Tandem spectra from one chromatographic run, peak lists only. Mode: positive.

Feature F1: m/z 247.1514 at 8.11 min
#质荷比	相对强度
107.0326	188
124.0620	1000
148.0654	127
165.0936	88
228.2142	53

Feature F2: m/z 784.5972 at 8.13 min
#质荷比	相对强度
146.9595	53
184.0538	1000
185.0568	47
598.4930	50
697.5403	217
698.5456	90
699.5368	29
710.5757	40
722.4864	43
739.4357	32
781.5576	70
782.5592	33
784.6000	188

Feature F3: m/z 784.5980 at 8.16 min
#质荷比	相对强度
146.9602	66
184.0537	1000
185.0579	47
207.9805	31
598.4935	39
695.5208	23
697.5365	204
698.5384	98
699.5510	24
722.4872	45
739.4280	45
781.5456	46
784.6003	257

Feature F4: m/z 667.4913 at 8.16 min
#质荷比	相对强度
177.1061	49
331.2121	79
333.2314	497
334.2377	132
355.2162	214
356.2180	63
357.2373	126
358.2332	62
365.2596	54
373.2288	75
387.2038	43
387.2432	1000
388.2454	367
389.2480	63
437.1813	43
664.4309	61
665.4275	67
667.4919	469

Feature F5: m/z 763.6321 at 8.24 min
#质荷比	相对强度
144.0795	51
184.0546	178
185.0548	78
200.1108	48
236.1352	188
365.0946	61
480.3678	59
482.3776	83
483.3812	46
498.3750	350
499.3780	117
500.3908	517
501.3946	167
673.5311	176
674.5400	52
760.6138	182
761.6013	78
763.6309	1000

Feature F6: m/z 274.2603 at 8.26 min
#质荷比	相对强度
88.0465	118
91.0251	66
106.0578	154
155.0596	45
184.9616	65
191.0656	63
205.0796	43
230.1206	86
256.2455	155
274.2611	1000

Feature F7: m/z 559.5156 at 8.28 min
#质荷比	相对强度
134.9772	28
175.0156	32
176.0457	44
184.9599	65
200.9539	24
218.9088	31
248.0739	23
365.0992	45
557.2936	29
557.4338	102
557.4969	36
559.5164	1000

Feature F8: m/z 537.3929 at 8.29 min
#质荷比	相对强度
176.0446	96
184.9604	46
191.0099	41
192.9940	29
203.0318	47
235.1141	32
255.1039	30
256.2509	41
282.2671	231
283.2620	47
295.1327	42
299.2940	40
311.2827	68
365.0926	57
365.1588	36
535.3032	34
535.3509	34
537.3909	1000

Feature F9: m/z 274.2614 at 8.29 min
#质荷比	相对强度
88.0471	135
106.0599	155
117.0430	35
184.9606	53
218.0635	35
230.1211	34
254.2351	134
256.2488	227
274.2607	1000

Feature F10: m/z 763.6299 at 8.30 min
#质荷比	相对强度
184.0527	190
186.0588	60
236.1344	304
365.0969	98
480.3567	95
482.3751	120
498.3765	396
499.3727	156
500.3897	663
501.3988	146
502.3942	60
575.5093	69
673.5336	197
674.5352	66
686.5682	58
760.6027	252
761.6078	111
763.6302	1000

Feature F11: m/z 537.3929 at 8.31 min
#质荷比	相对强度
137.0752	19
176.0469	51
184.9606	52
218.0549	21
256.2501	30
281.2865	19
282.2663	144
283.2664	38
284.2539	23
284.2802	28
299.2926	26
311.2823	29
365.0958	64
369.2000	28
497.2768	29
499.2735	20
535.2662	37
537.3950	1000

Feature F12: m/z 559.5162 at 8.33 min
#质荷比	相对强度
101.0414	23
162.0268	41
175.0135	22
184.9594	53
218.0586	32
235.1199	22
291.1468	21
315.1804	24
365.0956	63
557.3230	21
557.4388	91
559.5160	1000

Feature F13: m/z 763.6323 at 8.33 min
#质荷比	相对强度
101.0435	73
184.0542	141
185.0558	64
236.1326	169
365.0952	52
480.3651	169
482.3792	105
498.3740	314
499.3760	57
500.3934	657
501.3982	128
502.4005	70
673.5352	203
674.5305	63
686.5789	68
760.6077	160
761.6213	97
763.6317	1000

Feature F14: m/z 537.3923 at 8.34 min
#质荷比	相对强度
123.0207	11
158.9468	12
162.0302	11
163.0568	11
184.9599	20
200.9557	11
282.2650	73
283.2602	10
284.2546	12
284.2816	11
299.2955	21
312.2842	10
341.2011	14
365.0958	34
369.1977	13
535.2863	23
535.3221	19
537.3932	1000

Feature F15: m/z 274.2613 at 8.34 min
#质荷比	相对强度
72.0506	33
82.9150	56
88.0479	75
91.0267	37
106.0561	42
117.0430	58
133.9041	33
184.9623	70
230.1221	58
233.1195	38
254.2305	90
256.2492	212
272.1375	39
274.2616	1000

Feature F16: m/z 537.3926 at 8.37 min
#质荷比	相对强度
176.0479	30
184.9590	45
192.9951	35
209.0601	23
218.0595	31
249.1709	23
256.2538	43
281.2780	26
282.2671	176
283.2706	27
284.2821	25
299.2923	67
365.0992	92
366.0984	30
535.2495	56
535.2820	55
535.3554	32
537.3915	1000

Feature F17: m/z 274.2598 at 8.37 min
#质荷比	相对强度
88.0492	78
106.0585	56
115.0291	79
117.0439	41
178.0572	36
191.0691	42
230.1217	38
254.2328	51
256.2515	141
257.2504	58
274.2614	1000

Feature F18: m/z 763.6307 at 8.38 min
#质荷比	相对强度
101.0442	120
144.0785	88
184.0547	126
185.0568	72
236.1332	252
480.3652	109
482.3788	64
498.3730	324
499.3781	88
500.3918	649
501.3966	224
672.5224	108
673.5344	168
674.5399	53
686.5613	48
760.6052	277
761.6149	138
763.6292	1000

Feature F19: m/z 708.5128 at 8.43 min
#质荷比	相对强度
175.0148	53
236.1308	44
365.0951	120
383.1349	43
439.1998	165
495.2625	686
496.2634	243
497.2618	41
551.3262	1000
552.3294	367
553.3488	43
607.3855	987
608.3929	362
609.3984	90
663.4545	723
664.4589	484
665.4614	58
705.5026	40

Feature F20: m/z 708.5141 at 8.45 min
#质荷比	相对强度
365.0992	118
383.1348	30
439.1979	158
440.1992	36
495.2615	885
496.2673	340
497.2704	42
551.3261	956
552.3301	376
553.3348	85
607.3901	1000
608.3952	400
609.4015	89
610.4008	38
663.4524	939
664.4565	371
665.4587	120
708.5170	61

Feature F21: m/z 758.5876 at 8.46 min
#质荷比	相对强度
95.0594	20
101.0434	113
184.0538	1000
184.9611	25
185.0564	62
236.1352	46
365.0999	36
415.2782	31
498.3736	100
500.3922	118
502.3425	22
671.5231	634
672.5286	258
673.5370	90
684.5496	113
685.5543	45
755.4645	29
758.5916	502

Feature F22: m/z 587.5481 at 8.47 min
#质荷比	相对强度
82.9160	23
132.0772	23
175.0136	22
176.0082	36
176.0469	46
184.9575	41
191.0163	28
209.0605	23
218.0581	25
230.0237	23
241.0145	36
255.1035	24
317.0854	22
341.1945	28
365.0956	102
459.3242	34
519.2614	22
587.5480	1000

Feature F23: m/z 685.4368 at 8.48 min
#质荷比	相对强度
683.4375	20
685.4370	1000

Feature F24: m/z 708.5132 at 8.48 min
#质荷比	相对强度
365.1002	59
383.1369	23
439.1972	194
440.2036	43
446.3409	34
495.2644	858
496.2679	231
497.2715	53
551.3263	1000
552.3306	391
553.3320	78
607.3901	958
608.3950	429
609.3961	103
663.4534	820
664.4574	436
665.4574	113
674.6129	29

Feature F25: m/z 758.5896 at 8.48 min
#质荷比	相对强度
101.0437	224
184.0537	1000
185.0574	51
236.1320	68
393.2920	40
415.2722	48
480.3627	28
482.3780	34
498.3730	111
500.3919	156
671.5248	634
672.5251	353
673.5323	72
684.5547	135
685.5668	48
755.4603	61
755.5384	27
758.5931	520

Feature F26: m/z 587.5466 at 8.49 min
#质荷比	相对强度
105.0421	25
133.9943	26
175.0150	23
176.0098	23
176.0501	47
184.9559	44
200.9551	36
238.9126	27
242.9243	37
248.0755	24
365.0966	122
387.0896	26
587.5473	1000

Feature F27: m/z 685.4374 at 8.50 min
#质荷比	相对强度
683.4356	15
685.4365	1000

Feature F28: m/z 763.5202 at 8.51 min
#质荷比	相对强度
101.0433	1000
102.0431	62
104.0798	51
184.0540	92
236.1349	80
480.3616	55
482.3774	34
498.3752	180
499.3798	40
500.3907	235
501.3920	82
575.5007	30
607.3897	29
672.5262	75
673.5321	115
686.5607	35
760.6060	113
761.6082	71

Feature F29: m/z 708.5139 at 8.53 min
#质荷比	相对强度
365.0991	48
439.1974	159
440.2027	50
441.2095	25
495.2623	865
496.2676	267
497.2694	53
551.3260	1000
552.3301	354
553.3320	87
607.3907	920
608.3950	371
609.3998	93
663.4547	701
664.4592	318
665.4597	90
708.5093	22

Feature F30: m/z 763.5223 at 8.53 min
#质荷比	相对强度
101.0434	1000
102.0470	82
104.0800	96
144.0814	45
184.0545	86
236.1334	159
480.3632	60
482.3825	60
498.3753	208
499.3800	71
500.3934	315
501.3991	76
502.3972	41
672.5312	72
673.5340	159
674.5446	50
760.6056	164
761.6056	90

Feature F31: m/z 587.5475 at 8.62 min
#质荷比	相对强度
123.0172	19
162.0291	30
176.0088	41
176.0435	67
184.8690	21
184.9601	44
231.0793	19
235.1152	21
237.0915	17
242.9193	18
280.9486	19
365.0970	107
459.3189	49
587.5479	1000

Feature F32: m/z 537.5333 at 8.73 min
#质荷比	相对强度
281.2820	180
282.2670	1000
283.2700	236
284.2748	32
299.2925	209
300.2993	49
537.5358	40

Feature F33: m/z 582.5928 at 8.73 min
#质荷比	相对强度
176.0444	22
184.9593	65
281.2817	276
282.2662	1000
283.2701	211
284.2767	25
299.2943	342
300.2958	91
365.0955	27
537.5341	125
538.5361	83
579.3463	21
580.3588	22

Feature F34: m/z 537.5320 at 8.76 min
#质荷比	相对强度
176.0452	23
184.9603	35
256.2481	23
281.2836	161
282.2665	1000
283.2697	216
284.2747	27
299.2926	198
300.2975	49
537.5358	28

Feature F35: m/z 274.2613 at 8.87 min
#质荷比	相对强度
106.0597	163
184.9629	76
191.0652	51
218.0597	53
230.1259	95
230.2302	87
254.2397	90
256.2495	212
274.2614	1000

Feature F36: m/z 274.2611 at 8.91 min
#质荷比	相对强度
70.0343	87
88.0474	59
91.0266	63
102.0616	70
105.0436	108
106.0590	120
155.0664	53
184.9570	49
206.0208	56
217.0861	47
230.1207	68
230.2334	70
231.1212	55
256.2486	244
274.2600	1000

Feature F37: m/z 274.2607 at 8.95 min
#质荷比	相对强度
88.0472	101
100.0474	78
106.0589	48
115.0251	63
135.8998	49
184.9619	52
191.0657	88
205.0491	51
205.0810	49
230.1242	78
230.2314	60
254.2311	97
255.2376	66
256.2488	271
257.2503	80
274.2600	1000

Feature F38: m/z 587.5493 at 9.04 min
#质荷比	相对强度
176.0066	33
176.0455	56
184.9582	112
186.9710	22
191.0159	26
200.9579	26
213.0011	27
237.0929	25
242.9255	31
247.1900	24
312.0251	25
365.0984	168
459.3217	79
584.2976	26
585.2849	26
585.5337	35
587.5486	1000

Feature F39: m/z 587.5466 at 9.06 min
#质荷比	相对强度
123.0568	30
133.0625	31
133.9961	64
162.0282	43
176.0117	29
176.0451	76
184.8683	37
184.9609	112
200.9534	30
242.9217	40
269.1261	25
291.2250	30
365.1005	123
459.3199	45
460.3178	36
558.0150	33
585.5342	25
587.5468	1000

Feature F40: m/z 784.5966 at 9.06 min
#质荷比	相对强度
124.9743	23
146.9583	71
184.0538	1000
185.0566	63
207.9860	35
437.1844	23
576.5043	45
597.4796	25
598.4871	46
697.5386	148
698.5452	84
722.4794	50
739.4229	43
781.5635	44
782.5590	33
784.6048	154

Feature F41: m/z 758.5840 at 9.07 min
#质荷比	相对强度
86.0670	29
176.0465	21
184.0537	1000
185.0574	75
236.1359	29
415.2710	22
498.3742	56
500.3904	95
575.5009	23
671.5228	323
672.5257	177
673.5358	35
684.5560	46
685.5587	37
758.5880	213

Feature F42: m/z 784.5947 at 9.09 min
#质荷比	相对强度
146.9582	89
184.0538	1000
185.0587	50
576.5038	21
597.4855	22
598.4863	47
697.5336	117
698.5423	66
699.5509	40
722.4845	56
723.4927	22
739.4308	46
781.5617	61
782.5555	28

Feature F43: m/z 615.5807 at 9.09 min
#质荷比	相对强度
132.0758	18
134.9788	23
162.0300	32
164.9889	16
173.9964	19
176.0466	51
181.0630	22
184.9645	15
218.0623	15
326.9086	15
365.0193	23
365.0976	40
366.1030	16
613.2897	22
613.3482	29
615.5795	1000

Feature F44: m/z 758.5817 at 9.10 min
#质荷比	相对强度
86.0675	22
184.0535	1000
185.0563	52
365.0962	34
498.3787	38
500.3949	47
575.5017	40
671.5220	206
672.5260	79
673.5350	33
684.5556	29
758.5873	167

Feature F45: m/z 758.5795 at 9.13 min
#质荷比	相对强度
184.0540	1000
185.0583	49
498.3741	44
500.3889	40
575.4976	41
671.5236	170
672.5270	65
684.5540	23
758.5853	121

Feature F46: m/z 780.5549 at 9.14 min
#质荷比	相对强度
86.0661	33
146.9593	215
184.0537	1000
185.0582	27
207.9791	94
365.0947	47
575.5043	67
576.5059	30
597.4858	195
598.4884	109
697.5411	45
721.4825	161
722.4855	68
739.4378	30
780.5554	219

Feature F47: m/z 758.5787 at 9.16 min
#质荷比	相对强度
184.0538	1000
185.0573	72
498.3741	23
500.3902	39
575.5027	77
576.5070	31
671.5228	113
672.5291	49
758.5836	117

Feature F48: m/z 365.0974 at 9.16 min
#质荷比	相对强度
90.9469	182
158.9431	94
162.0314	76
203.0346	286
237.0943	62
365.0946	1000

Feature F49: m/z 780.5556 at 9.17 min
#质荷比	相对强度
86.0669	34
124.9739	20
146.9589	190
184.0539	1000
185.0564	28
207.9801	153
575.5015	106
576.5056	51
597.4841	177
598.4854	64
599.4904	23
697.5402	32
721.4808	137
722.4827	60
780.5537	202

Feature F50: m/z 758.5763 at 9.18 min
#质荷比	相对强度
184.0536	1000
185.0568	56
498.3771	22
500.3912	35
575.5003	116
576.5045	45
671.5217	75
672.5246	24
758.5829	100

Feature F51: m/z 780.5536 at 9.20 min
#质荷比	相对强度
86.0672	22
120.9407	24
146.9587	207
184.0540	1000
185.0575	54
207.9804	333
365.0976	24
575.5044	152
576.5090	49
597.4841	210
598.4897	81
697.5411	23
721.4818	124
722.4855	54
780.5563	195

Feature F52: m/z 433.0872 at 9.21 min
#质荷比	相对强度
104.9653	40
158.9418	22
164.9931	24
203.0344	157
365.0967	1000
366.0995	132
367.1040	32
387.0803	47

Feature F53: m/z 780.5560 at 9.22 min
#质荷比	相对强度
86.0671	37
120.9410	35
146.9587	204
184.0537	1000
185.0552	41
207.9805	446
208.9852	23
365.0974	42
575.5024	188
576.5057	52
597.4841	244
598.4892	99
599.4928	31
697.5403	25
721.4800	173
722.4849	89
723.4888	27
780.5555	244

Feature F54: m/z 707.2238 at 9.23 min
#质荷比	相对强度
158.9418	64
203.0339	32
226.9360	109
365.0954	1000
366.0986	133
367.1049	32
387.0785	24

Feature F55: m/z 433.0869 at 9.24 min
#质荷比	相对强度
90.9477	41
104.9660	40
158.9415	73
164.9909	23
203.0341	161
226.9354	69
365.0963	1000
366.1009	155
367.1005	33
387.0789	71

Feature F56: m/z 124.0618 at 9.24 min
#质荷比	相对强度
83.0304	179
105.0454	44
106.0405	102
107.0344	104
122.0599	88
124.0613	1000

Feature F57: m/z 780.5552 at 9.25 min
#质荷比	相对强度
86.0671	65
120.9402	47
146.9585	351
184.0536	1000
185.0571	42
207.9807	542
575.5035	211
576.5066	110
597.4860	364
598.4880	142
599.4951	23
695.4681	26
697.5438	22
721.4824	257
722.4861	88
723.4838	20
780.5543	294

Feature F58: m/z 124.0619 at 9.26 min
#质荷比	相对强度
80.0193	80
83.0307	386
106.0369	71
107.0356	175
108.0348	87
121.0522	48
122.0698	45
124.0611	1000

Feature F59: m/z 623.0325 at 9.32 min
#质荷比	相对强度
125.9673	42
289.9311	61
331.9431	84
351.9511	74
352.9368	48
393.9626	165
413.9681	119
415.9689	86
455.9809	156
457.9796	57
475.9901	140
477.9839	345
540.0026	780
541.0052	94
558.0146	245
623.0321	1000

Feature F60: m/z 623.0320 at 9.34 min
#质荷比	相对强度
269.9240	46
289.9310	70
331.9459	110
351.9513	66
373.9568	53
393.9625	225
413.9695	157
415.9664	116
455.9815	208
457.9806	62
475.9912	209
477.9850	383
478.9820	52
540.0038	975
541.0041	78
558.0155	298
559.0179	48
623.0328	1000

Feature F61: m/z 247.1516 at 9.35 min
#质荷比	相对强度
107.0335	78
117.9346	59
118.9472	52
119.9451	35
124.0617	1000
125.0633	53
130.9815	31
135.9460	168
136.9588	89
137.9621	37
143.9488	30
144.9453	45
146.9562	38
147.9410	37
148.0654	248
149.0693	32
165.0925	56
189.0955	34

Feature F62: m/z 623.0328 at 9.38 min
#质荷比	相对强度
289.9320	41
331.9440	91
351.9517	75
353.9473	40
393.9649	155
413.9694	130
415.9655	117
455.9825	142
475.9876	174
477.9841	312
540.0037	889
541.0053	104
558.0145	260
623.0310	1000

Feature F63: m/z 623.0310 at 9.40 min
#质荷比	相对强度
269.9244	44
289.9312	44
311.9359	39
331.9436	86
333.9407	49
351.9524	70
393.9632	181
413.9700	143
415.9651	128
455.9832	186
457.9789	60
475.9894	215
477.9841	345
478.9839	41
540.0034	879
541.0071	108
558.0150	298
623.0309	1000

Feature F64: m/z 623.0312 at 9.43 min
#质荷比	相对强度
289.9292	43
291.9269	41
331.9432	94
333.9390	43
351.9514	76
373.9571	52
393.9636	200
413.9712	111
415.9662	106
455.9816	186
457.9801	66
475.9885	177
477.9851	370
478.9890	47
540.0032	912
541.0051	102
558.0142	317
623.0309	1000

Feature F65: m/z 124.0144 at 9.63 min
#质荷比	相对强度
72.9060	526
77.0079	130
78.0005	221
79.0250	61
80.0192	409
81.9076	464
84.9300	126
90.9171	233
96.0169	168
99.9202	1000
100.9207	101
103.0268	81
105.0184	72
105.0422	198
108.9347	64
109.9169	264
117.9320	65
124.0141	222

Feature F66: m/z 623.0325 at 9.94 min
#质荷比	相对强度
289.9299	52
329.9468	41
331.9438	98
351.9519	64
353.9459	40
393.9636	205
395.9581	40
413.9699	122
415.9667	126
455.9829	196
457.9796	57
475.9908	215
477.9850	337
478.9837	45
540.0043	898
541.0038	80
558.0161	286
623.0317	1000

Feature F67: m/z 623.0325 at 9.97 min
#质荷比	相对强度
269.9240	39
289.9313	51
290.9149	40
331.9442	114
351.9509	60
353.9471	48
393.9642	172
413.9703	135
415.9662	117
455.9819	156
457.9782	67
475.9907	153
477.9861	320
478.9804	41
540.0043	836
541.0056	90
558.0150	289
623.0322	1000

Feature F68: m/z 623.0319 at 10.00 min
#质荷比	相对强度
125.9666	42
287.9363	40
289.9313	55
331.9422	96
351.9509	77
353.9468	51
393.9629	184
395.9610	40
413.9715	117
415.9671	123
455.9824	183
457.9785	62
475.9897	203
477.9848	348
540.0033	896
541.0072	92
558.0151	307
623.0317	1000

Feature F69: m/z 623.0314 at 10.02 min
#质荷比	相对强度
269.9237	41
289.9299	71
329.9514	40
331.9434	104
351.9500	87
373.9560	40
393.9634	209
395.9584	43
413.9720	139
415.9657	137
455.9819	197
457.9781	61
475.9888	214
477.9842	377
540.0034	925
541.0070	106
558.0154	286
623.0314	1000

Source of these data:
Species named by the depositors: Several mushrooms species
MS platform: impact HD
Study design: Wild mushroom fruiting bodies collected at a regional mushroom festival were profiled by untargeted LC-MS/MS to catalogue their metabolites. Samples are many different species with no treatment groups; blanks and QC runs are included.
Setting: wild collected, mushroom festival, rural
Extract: methanol
Material: mushroom fruiting body tissue
Title: Mount Pisgah Mushrooms 2019 Samples
Tags: Mushrooms, Mount Pisgah
MassIVE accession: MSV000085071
